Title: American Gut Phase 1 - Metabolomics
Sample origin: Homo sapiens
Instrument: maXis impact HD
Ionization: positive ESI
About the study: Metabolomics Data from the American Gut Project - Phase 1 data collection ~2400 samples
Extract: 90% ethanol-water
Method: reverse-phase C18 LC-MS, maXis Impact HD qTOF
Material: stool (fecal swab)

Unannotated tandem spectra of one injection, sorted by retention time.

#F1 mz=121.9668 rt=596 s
strong (>30%): 121.9661
medium (5-30%): 82.0553

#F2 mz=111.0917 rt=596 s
strong (>30%): 111.0914
medium (5-30%): 95.0862

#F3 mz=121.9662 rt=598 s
strong (>30%): 121.9672 122.0951 122.0750
medium (5-30%): 121.0782 122.0540

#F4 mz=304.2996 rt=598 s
strong (>30%): 304.3029 190.0200
medium (5-30%): 212.2477 91.0552 87.9756 92.9816 302.3159 168.0262 196.1073 155.9611 260.1843 236.9944 260.1206 80.9461 302.0241 302.1693 191.0175 302.2580

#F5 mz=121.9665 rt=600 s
strong (>30%): 121.9664
medium (5-30%): 93.0690 95.0566 79.0548

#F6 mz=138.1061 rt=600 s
strong (>30%): 138.1035
medium (5-30%): 121.0796 95.0755 96.0533 98.0948
weak (<5%): 111.0709 108.0811

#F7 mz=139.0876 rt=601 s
strong (>30%): 122.0712 81.0701 80.9418 111.0544 123.0813 111.0965 110.0710

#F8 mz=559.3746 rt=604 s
strong (>30%): 559.3777 557.3754 354.9831
medium (5-30%): 457.2668 557.5141 216.9284 124.0880 422.8850 226.9443 158.9637 233.0273 297.8418 388.9198 426.0788 433.0691 209.1186 218.9098 488.9797

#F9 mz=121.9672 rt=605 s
strong (>30%): 121.9658
weak (<5%): 107.0784

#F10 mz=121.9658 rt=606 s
strong (>30%): 121.9654 122.0970
medium (5-30%): 122.0723 121.0763

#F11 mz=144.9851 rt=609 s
strong (>30%): 121.9663
medium (5-30%): 131.9621 144.9829

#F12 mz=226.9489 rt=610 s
strong (>30%): 90.9765 158.9606
medium (5-30%): 97.1024 103.9824 198.1179 167.0775
weak (<5%): 170.9698

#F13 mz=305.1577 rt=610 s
strong (>30%): 305.1577 212.2396
medium (5-30%): 168.0373 190.0217 212.2144 169.0396 170.0332 104.0093 90.9765 213.2411 219.0187 124.0911 91.0519 132.0711 205.0637 287.1137 80.9503 186.1246

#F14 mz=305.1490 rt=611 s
strong (>30%): 212.2374 258.0087 190.0222 170.0280 303.1427
medium (5-30%): 168.0373 104.0147 125.0784 155.9635 203.1492 213.2412 91.0558 171.0310 92.0593 87.9711 239.1172 259.0169 113.0468

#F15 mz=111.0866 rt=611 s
strong (>30%): 95.0614

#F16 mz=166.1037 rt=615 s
strong (>30%): 124.0872
medium (5-30%): 125.0760 148.0861 83.0592

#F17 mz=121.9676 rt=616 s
strong (>30%): 121.9662
medium (5-30%): 106.0669 82.0666

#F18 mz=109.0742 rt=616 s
strong (>30%): 109.0766
medium (5-30%): 108.0814 108.0571

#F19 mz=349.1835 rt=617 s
strong (>30%): 349.1837
medium (5-30%): 101.0691 315.1912 280.9856 138.9937 233.0715 215.0590 222.9821 136.0992 332.9675 307.0775 347.1320 165.0197 305.2027 233.0369

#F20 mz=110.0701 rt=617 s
strong (>30%): 110.0723 109.0757
medium (5-30%): 110.0963

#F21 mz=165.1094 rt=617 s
strong (>30%): 124.0880
medium (5-30%): 165.1131 83.0617 148.0883 125.0791 84.0422 144.9639
weak (<5%): 136.0769

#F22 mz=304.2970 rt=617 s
strong (>30%): 212.2374 168.0382 191.0180 155.9698 190.0194 91.0565 302.3060
medium (5-30%): 151.0095 185.0681 278.1237 136.0056 87.9776 147.0132 170.0241 213.2409 258.0092 104.0066 238.0024

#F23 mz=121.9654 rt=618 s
strong (>30%): 121.9663
weak (<5%): 103.9572

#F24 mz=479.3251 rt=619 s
strong (>30%): 479.3261
medium (5-30%): 410.9664 175.0293 185.0640 435.2250 342.9203 158.9638 477.3000 124.9379 141.1261 419.2592 252.0104 113.1288 257.0159 239.1513 243.9402 284.8181 340.9577

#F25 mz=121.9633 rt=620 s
strong (>30%): 121.9665
medium (5-30%): 83.0626

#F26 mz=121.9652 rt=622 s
strong (>30%): 121.9669
medium (5-30%): 83.0579

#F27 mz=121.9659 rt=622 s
strong (>30%): 121.9660
medium (5-30%): 107.0586 80.9390

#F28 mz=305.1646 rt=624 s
strong (>30%): 190.0237 168.0361 91.0561 212.2422 303.1365 158.9548 169.0303 244.1171 92.0590
medium (5-30%): 259.0100 258.9568 243.2137 148.0122 104.0109 191.0305 151.0103 258.0833 90.9706

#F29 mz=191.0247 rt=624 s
strong (>30%): 104.0079 87.9780
medium (5-30%): 84.0438 125.0758 148.0068 107.0615 150.1022 105.0124 149.0788 174.1136 175.0841
weak (<5%): 110.0580

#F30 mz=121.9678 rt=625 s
strong (>30%): 121.9666
weak (<5%): 82.0526 105.0709

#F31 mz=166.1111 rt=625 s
strong (>30%): 124.0876
medium (5-30%): 148.0862 125.0858 83.0565 150.0665
weak (<5%): 127.1335 85.0411

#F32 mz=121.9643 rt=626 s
strong (>30%): 121.9651
medium (5-30%): 107.0775 103.9547

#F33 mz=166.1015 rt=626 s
strong (>30%): 166.0984 124.0878
medium (5-30%): 125.0846 150.0682 123.0834 149.0730
weak (<5%): 92.0377 148.0974 151.0299 163.9744 127.0585

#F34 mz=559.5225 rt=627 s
strong (>30%): 559.5170
medium (5-30%): 557.3705 174.9553 320.8709 254.9850 453.0307 82.0304 225.0625 104.0116 216.9234 295.1805 362.8788 556.4867
weak (<5%): 168.0290 222.0642 299.1494 510.9361 169.0456

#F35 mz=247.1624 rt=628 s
strong (>30%): 124.0868
medium (5-30%): 247.1642 125.0904 206.1410 189.1144 80.9482 148.0888
weak (<5%): 125.0685 190.0079
